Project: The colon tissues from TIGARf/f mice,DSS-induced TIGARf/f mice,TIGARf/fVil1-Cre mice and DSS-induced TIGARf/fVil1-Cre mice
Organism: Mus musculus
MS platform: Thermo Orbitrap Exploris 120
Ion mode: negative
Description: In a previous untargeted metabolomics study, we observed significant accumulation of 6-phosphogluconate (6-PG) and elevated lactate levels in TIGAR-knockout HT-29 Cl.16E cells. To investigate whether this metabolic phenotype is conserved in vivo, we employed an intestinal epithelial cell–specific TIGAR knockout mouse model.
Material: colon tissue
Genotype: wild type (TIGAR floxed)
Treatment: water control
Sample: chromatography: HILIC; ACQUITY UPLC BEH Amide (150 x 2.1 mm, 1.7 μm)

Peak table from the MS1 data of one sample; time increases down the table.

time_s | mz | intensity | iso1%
73 | 295.1892 | 5.9e5 | -
73 | 379.2460 | 2.6e5 | 25
73 | 115.0401 | 2.2e5 | -
73 | 735.3042 | 2.1e5 | 45
73 | 72.5896 | 1.4e5 | -
73 | 354.9888 | 1.2e5 | -
73 | 212.0565 | 1.1e5 | -
73 | 377.1917 | 1.1e5 | -
73 | 249.1860 | 5.5e5 | 20
73 | 223.0200 | 4.9e5 | -
73 | 299.0265 | 3.4e5 | -
73 | 149.0608 | 3.2e5 | -
73 | 429.1917 | 2.6e5 | 27
73 | 172.9579 | 1.8e5 | -
73 | 217.0173 | 1.5e5 | -
73 | 102.0098 | 1.3e5 | -
73 | 191.0713 | 1.2e5 | -
73 | 147.0816 | 1.1e5 | -
73 | 387.0257 | 4.0e5 | -
73 | 305.1738 | 2.9e5 | -
73 | 454.2922 | 1.8e5 | -
73 | 163.0149 | 1.5e5 | -
74 | 275.1687 | 3.3e5 | -
74 | 369.2755 | 2.2e5 | -
74 | 204.9812 | 1.7e5 | -
74 | 154.9474 | 1.5e5 | -
74 | 228.0779 | 6.5e5 | -
74 | 439.3174 | 2.3e5 | -
74 | 201.0668 | 1.9e5 | -
74 | 469.0289 | 1.5e5 | -
74 | 379.2962 | 1.4e5 | -
74 | 257.1545 | 1.4e5 | -
74 | 340.2020 | 3.1e5 | -
74 | 94.9654 | 1.9e5 | -
74 | 317.9901 | 1.7e5 | -
75 | 363.1759 | 6.7e5 | 20
75 | 284.1480 | 4.2e5 | -
75 | 231.9435 | 3.5e5 | -
75 | 283.2279 | 2.4e5 | -
75 | 264.1582 | 2.3e5 | -
75 | 297.1470 | 2.2e5 | -
75 | 527.1829 | 1.8e5 | -
75 | 341.1789 | 1.4e5 | -
75 | 357.1591 | 1.3e5 | -
75 | 257.1294 | 1.3e5 | -
75 | 483.3145 | 6.4e5 | 27
75 | 84.9512 | 5.7e5 | -
75 | 285.0405 | 1.2e5 | -
75 | 317.1904 | 1.5e5 | -
75 | 341.3056 | 1.3e5 | -
75 | 347.2585 | 5.4e5 | 23
75 | 445.1851 | 5.4e5 | 29
76 | 305.2123 | 7.6e5 | 20
76 | 345.2041 | 7.0e5 | 19
76 | 211.1704 | 4.2e5 | 15
76 | 405.2258 | 3.8e5 | 22
76 | 427.2075 | 2.1e5 | -
76 | 408.2010 | 1.6e5 | -
76 | 351.2147 | 3.7e5 | -
76 | 396.2667 | 3.0e5 | 21
76 | 315.2541 | 2.4e5 | 19
76 | 160.0408 | 2.0e5 | -
76 | 232.9246 | 1.4e5 | -
76 | 267.1578 | 1.0e6 | 16
76 | 361.1996 | 3.5e5 | -
76 | 207.0121 | 3.0e5 | -
76 | 349.1601 | 1.7e5 | -
76 | 270.1334 | 1.3e5 | -
76 | 299.1326 | 1.3e5 | -
76 | 431.1637 | 1.2e5 | -
76 | 327.1634 | 1.2e5 | -
77 | 180.0305 | 3.0e5 | -
77 | 312.1720 | 1.8e5 | -
77 | 301.1293 | 1.4e5 | -
77 | 178.9954 | 1.2e5 | -
77 | 381.1654 | 9.3e5 | 23
77 | 299.1628 | 8.1e5 | 17
77 | 321.2436 | 4.9e5 | -
77 | 315.1368 | 3.8e5 | 19
77 | 362.1580 | 3.6e5 | -
77 | 397.1394 | 3.0e5 | -
77 | 478.3649 | 1.8e5 | -
77 | 463.1685 | 1.7e5 | -
77 | 523.1903 | 1.2e5 | -
77 | 225.1108 | 5.6e5 | 12
77 | 229.9299 | 1.2e5 | -
77 | 244.8971 | 5.6e5 | 19
77 | 723.4971 | 1.3e5 | -
77 | 217.0617 | 1.2e5 | -
78 | 305.0231 | 6.3e5 | -
78 | 198.9042 | 3.9e5 | -
78 | 313.2749 | 3.4e5 | 23
78 | 308.1901 | 3.0e5 | -
78 | 225.9267 | 2.7e5 | -
78 | 323.2593 | 2.6e5 | -
78 | 100.0040 | 2.5e5 | -
78 | 225.9945 | 1.3e5 | -
78 | 362.1716 | 1.8e5 | -
78 | 335.1462 | 3.1e5 | -
78 | 335.0538 | 1.9e5 | -
78 | 417.3216 | 1.9e5 | -
78 | 279.1580 | 1.3e5 | -
78 | 275.0673 | 1.3e5 | -
78 | 197.1547 | 7.5e5 | 14
78 | 167.0201 | 3.9e5 | -
78 | 247.8923 | 2.5e5 | -
78 | 381.2620 | 2.5e5 | 22
78 | 248.0676 | 2.3e5 | -
78 | 289.1591 | 2.2e5 | -
78 | 217.8782 | 2.1e5 | -
78 | 149.0095 | 2.1e5 | -
78 | 262.1483 | 2.0e5 | -
78 | 417.1479 | 1.9e5 | -
78 | 256.1167 | 1.5e5 | -
79 | 472.3465 | 6.1e5 | 36
79 | 121.0295 | 4.2e5 | -
79 | 116.9725 | 1.8e5 | -
79 | 261.0881 | 1.2e5 | -
79 | 124.9914 | 1.2e5 | -
79 | 151.0513 | 2.5e5 | -
79 | 224.1656 | 2.4e5 | -
79 | 345.2429 | 2.0e5 | -
79 | 96.1672 | 5.8e5 | -
79 | 287.2228 | 4.0e5 | 18
79 | 446.3307 | 3.8e5 | -
79 | 159.0564 | 3.8e5 | -
79 | 307.2280 | 3.1e5 | -
79 | 189.0670 | 3.0e5 | -
79 | 369.2255 | 2.5e5 | -
79 | 352.2157 | 2.4e5 | -
80 | 96.2792 | 6.0e5 | -
80 | 273.1346 | 2.9e5 | -
80 | 735.4963 | 1.7e5 | 43
80 | 377.2305 | 1.6e5 | -
80 | 737.5116 | 1.5e5 | -
80 | 471.3323 | 1.2e5 | -
80 | 343.0326 | 1.2e5 | -
80 | 196.0251 | 1.0e6 | -
80 | 444.3150 | 5.2e5 | 26
80 | 248.1326 | 5.0e5 | -
80 | 275.1434 | 4.1e5 | -
80 | 401.2308 | 3.9e5 | 21
80 | 1029.5079 | 3.1e5 | 54
80 | 950.4723 | 3.0e5 | 72
80 | 343.2270 | 2.7e5 | -
80 | 733.4809 | 2.1e5 | 45
80 | 96.5032 | 1.8e5 | -
80 | 963.4785 | 1.8e5 | 86
80 | 355.1579 | 1.8e5 | -
80 | 466.2989 | 1.6e5 | -
80 | 181.0016 | 1.3e5 | -
80 | 434.2368 | 7.6e5 | 36
80 | 709.4810 | 4.8e5 | 38
80 | 199.0070 | 4.4e5 | -
80 | 495.2788 | 1.6e5 | -
80 | 965.4275 | 1.3e5 | -
80 | 96.7271 | 1.2e5 | -
80 | 112.9856 | 7.6e5 | -
80 | 183.1391 | 6.9e5 | 12
80 | 285.2435 | 6.0e5 | -
80 | 418.2991 | 5.4e5 | -
80 | 923.5060 | 5.4e5 | 56
80 | 93.5011 | 4.1e5 | -
80 | 241.1446 | 3.8e5 | -
80 | 96.3917 | 3.2e5 | -
80 | 242.1012 | 2.5e5 | -
80 | 93.6126 | 2.2e5 | -
80 | 403.1321 | 2.1e5 | -
80 | 315.1128 | 2.0e5 | -
80 | 96.6156 | 1.8e5 | -
80 | 222.1112 | 1.7e5 | -
80 | 432.2520 | 1.7e5 | -
80 | 267.1965 | 1.6e5 | -
80 | 438.2678 | 1.5e5 | -
80 | 928.4909 | 1.4e5 | -
80 | 863.4857 | 1.1e5 | -
80 | 165.0558 | 1.1e5 | -
81 | 839.4859 | 8.5e5 | 48
81 | 925.5205 | 7.6e5 | 47
81 | 178.0510 | 5.9e5 | -
81 | 93.7250 | 5.7e5 | -
81 | 321.1298 | 3.5e5 | -
81 | 255.1966 | 3.3e5 | -
81 | 93.8365 | 3.0e5 | -
81 | 711.4961 | 2.4e5 | -
81 | 442.2917 | 2.4e5 | -
81 | 136.8917 | 2.3e5 | -
81 | 416.2838 | 2.3e5 | -
81 | 255.1006 | 1.9e5 | -
81 | 93.9490 | 1.9e5 | -
81 | 333.0853 | 1.6e5 | -
81 | 1007.5195 | 1.5e5 | -
81 | 827.4865 | 1.4e5 | -
81 | 830.5053 | 1.2e5 | -
81 | 298.1452 | 1.1e5 | -
81 | 833.5323 | 3.0e5 | 52
81 | 209.9899 | 2.6e5 | -
81 | 353.1990 | 1.9e5 | -
81 | 114.9493 | 1.6e5 | -
81 | 359.2223 | 1.4e5 | -
81 | 414.2669 | 1.3e5 | -
81 | 242.9852 | 1.1e5 | -
81 | 901.5201 | 8.7e5 | 53
81 | 91.0583 | 7.7e5 | -
81 | 412.2523 | 4.7e5 | -
81 | 91.1698 | 3.9e5 | -
81 | 831.5169 | 3.4e5 | -
81 | 203.0872 | 3.2e5 | -
81 | 235.1704 | 2.9e5 | -
81 | 685.4809 | 2.8e5 | -
81 | 252.1243 | 2.3e5 | -
81 | 745.5310 | 2.0e5 | -
81 | 904.4927 | 1.6e5 | -
81 | 902.4768 | 1.5e5 | -
81 | 687.4964 | 1.3e5 | -
81 | 350.1394 | 1.3e5 | -
81 | 981.5077 | 1.2e5 | -
82 | 899.5051 | 9.0e5 | 49
82 | 90.8344 | 8.1e5 | -
82 | 470.3241 | 4.5e5 | -
82 | 227.1652 | 4.5e5 | -
82 | 90.9459 | 4.0e5 | -
82 | 241.1810 | 3.9e5 | -
82 | 88.1677 | 3.8e5 | -
82 | 805.5021 | 3.6e5 | 59
82 | 566.4427 | 3.0e5 | -
82 | 91.2823 | 2.6e5 | -
82 | 234.0408 | 2.5e5 | -
82 | 829.5015 | 2.3e5 | -
82 | 276.0514 | 2.2e5 | -
82 | 260.0564 | 1.9e5 | -
82 | 88.2792 | 1.8e5 | -
82 | 514.3495 | 1.6e5 | -
82 | 486.3189 | 1.6e5 | -
82 | 447.1337 | 1.5e5 | -
82 | 983.5230 | 1.5e5 | -
82 | 381.2305 | 1.4e5 | -
82 | 91.3937 | 1.3e5 | -
82 | 450.3334 | 1.3e5 | -
82 | 476.2783 | 1.2e5 | -
82 | 339.2320 | 1.2e5 | -
82 | 386.2365 | 9.5e5 | 24
82 | 134.8947 | 6.6e5 | -
82 | 461.3765 | 4.4e5 | 23
82 | 176.0353 | 4.0e5 | -
82 | 875.5048 | 3.9e5 | 67
82 | 267.1238 | 3.7e5 | -
82 | 353.2304 | 3.5e5 | -
82 | 877.5190 | 3.4e5 | 49
82 | 559.4734 | 3.3e5 | 37
82 | 88.3916 | 2.5e5 | -
82 | 879.5349 | 2.0e5 | -
82 | 397.2218 | 1.7e5 | -
82 | 88.5031 | 1.7e5 | -
82 | 87.9437 | 1.5e5 | -
82 | 873.4881 | 1.5e5 | -
82 | 781.5015 | 1.4e5 | -
82 | 167.1442 | 1.4e5 | -
82 | 165.0305 | 1.2e5 | -
82 | 767.4855 | 9.0e5 | 49
82 | 235.1374 | 7.1e5 | -
82 | 538.4111 | 6.4e5 | 44
82 | 557.4576 | 5.0e5 | 45
82 | 188.0388 | 4.0e5 | -
82 | 505.2078 | 3.7e5 | 38
82 | 169.1234 | 3.2e5 | -
82 | 248.1656 | 2.9e5 | -
82 | 447.3606 | 2.8e5 | -
82 | 360.2207 | 2.2e5 | -
82 | 85.7249 | 2.1e5 | -
82 | 251.1286 | 2.0e5 | -
82 | 160.0405 | 1.7e5 | -
82 | 155.1078 | 1.5e5 | -
82 | 335.2228 | 1.4e5 | -
82 | 743.4857 | 7.1e5 | 55
82 | 853.5189 | 3.4e5 | -
82 | 851.5042 | 3.3e5 | 42
82 | 301.0465 | 2.8e5 | -
82 | 85.5010 | 2.2e5 | -
82 | 283.2279 | 1.9e5 | -
82 | 741.4700 | 1.6e5 | -
82 | 239.1653 | 1.5e5 | -
82 | 295.1545 | 1.3e5 | -
82 | 441.3008 | 1.2e5 | -
83 | 767.5225 | 9.1e5 | -
83 | 745.4988 | 9.1e5 | 47
83 | 213.1496 | 9.0e5 | 16
83 | 225.1108 | 8.4e5 | -
83 | 381.3369 | 8.2e5 | 27
83 | 93.0346 | 7.2e5 | -
83 | 333.2072 | 5.9e5 | -
83 | 273.1344 | 5.2e5 | -
83 | 361.1991 | 4.1e5 | -
83 | 462.3256 | 3.5e5 | -
83 | 488.3414 | 3.4e5 | -
83 | 315.1968 | 1.5e5 | -
83 | 763.4926 | 1.4e5 | -
83 | 165.0193 | 1.1e5 | -
83 | 567.3668 | 1.0e6 | -
83 | 741.5072 | 8.5e5 | -
83 | 355.3212 | 4.8e5 | -
83 | 253.1082 | 4.1e5 | -
83 | 518.3227 | 4.1e5 | -
83 | 715.4913 | 4.0e5 | -
83 | 597.3511 | 3.7e5 | -
83 | 179.0348 | 3.6e5 | -
83 | 351.2154 | 3.4e5 | -
83 | 206.0858 | 3.0e5 | -
83 | 199.1340 | 3.0e5 | -
83 | 193.0907 | 2.9e5 | -
83 | 531.3222 | 2.2e5 | -
83 | 460.3096 | 2.1e5 | -
83 | 434.2960 | 2.0e5 | -
83 | 119.9761 | 2.0e5 | -
83 | 257.2124 | 1.9e5 | -
83 | 251.1654 | 1.6e5 | -
83 | 379.3213 | 1.6e5 | -
83 | 94.0298 | 1.6e5 | -
83 | 243.1601 | 1.4e5 | -
83 | 245.0569 | 1.4e5 | -
83 | 774.5056 | 9.8e5 | 43
83 | 225.0076 | 9.8e5 | -
83 | 778.5394 | 6.9e5 | 36
83 | 327.2905 | 6.2e5 | -
83 | 313.1811 | 4.1e5 | -
83 | 800.5207 | 3.7e5 | 44
83 | 203.0817 | 3.6e5 | -
83 | 233.1546 | 3.4e5 | -
83 | 896.5296 | 3.3e5 | 49
83 | 185.1183 | 3.2e5 | -
83 | 225.1496 | 3.1e5 | -
83 | 311.2228 | 2.8e5 | -
83 | 802.5386 | 2.4e5 | -
83 | 353.3055 | 2.1e5 | -
83 | 716.4453 | 1.9e5 | -
83 | 898.5415 | 1.8e5 | -
83 | 481.1633 | 1.7e5 | -
83 | 205.1234 | 1.5e5 | -
83 | 283.1917 | 1.5e5 | -
83 | 265.1808 | 1.4e5 | -
83 | 713.4745 | 1.4e5 | -
83 | 488.1920 | 1.3e5 | -
84 | 149.0609 | 9.3e5 | -
84 | 792.5207 | 8.8e5 | -
84 | 794.5385 | 8.4e5 | -
84 | 313.2384 | 7.4e5 | 19
84 | 321.2435 | 5.2e5 | -
84 | 311.1506 | 4.9e5 | -
84 | 804.5170 | 4.6e5 | -
84 | 153.9816 | 4.5e5 | -
84 | 99.0087 | 3.4e5 | -
84 | 728.5243 | 3.3e5 | -
84 | 782.5347 | 3.2e5 | -
84 | 243.1966 | 2.8e5 | -
84 | 321.2204 | 2.5e5 | -
84 | 754.5385 | 2.3e5 | -
84 | 80.9652 | 2.3e5 | -
84 | 764.4858 | 2.2e5 | -
84 | 191.1078 | 2.0e5 | -
84 | 321.2098 | 1.8e5 | -
84 | 391.1732 | 1.7e5 | -
84 | 870.5123 | 1.6e5 | 80
84 | 267.1602 | 1.5e5 | -
84 | 726.5080 | 1.5e5 | -
84 | 259.9871 | 1.2e5 | -
84 | 766.5094 | 1.0e6 | -
84 | 790.5094 | 1.0e6 | 48
84 | 277.1445 | 8.4e5 | -
84 | 768.5256 | 6.8e5 | -
84 | 758.5363 | 5.4e5 | -
84 | 742.5094 | 5.1e5 | -
84 | 780.5174 | 4.8e5 | -
84 | 804.3598 | 4.3e5 | -
84 | 770.5400 | 3.2e5 | -
84 | 739.4912 | 3.1e5 | 42
84 | 190.0509 | 3.0e5 | -
84 | 341.2691 | 2.9e5 | -
84 | 351.1330 | 2.9e5 | 33
84 | 263.1651 | 2.8e5 | -
84 | 756.5185 | 2.5e5 | -
84 | 411.2022 | 2.3e5 | -
84 | 323.2228 | 2.2e5 | -
84 | 373.2590 | 1.9e5 | -
84 | 716.4938 | 1.9e5 | -
84 | 697.3913 | 1.8e5 | -
84 | 483.3111 | 1.7e5 | -
84 | 229.1809 | 1.3e5 | -
84 | 381.2621 | 1.3e5 | -
84 | 98.0248 | 1.2e5 | -
84 | 811.5492 | 9.5e5 | 55
84 | 427.1970 | 7.3e5 | 21
84 | 609.3408 | 7.0e5 | 41
84 | 587.3597 | 6.4e5 | -
84 | 257.1395 | 5.9e5 | 25
84 | 356.1708 | 5.1e5 | -
84 | 855.5028 | 4.8e5 | 42
84 | 71.0139 | 4.4e5 | -
84 | 857.5188 | 3.0e5 | 60
84 | 881.5180 | 2.8e5 | -
84 | 358.1629 | 2.5e5 | -
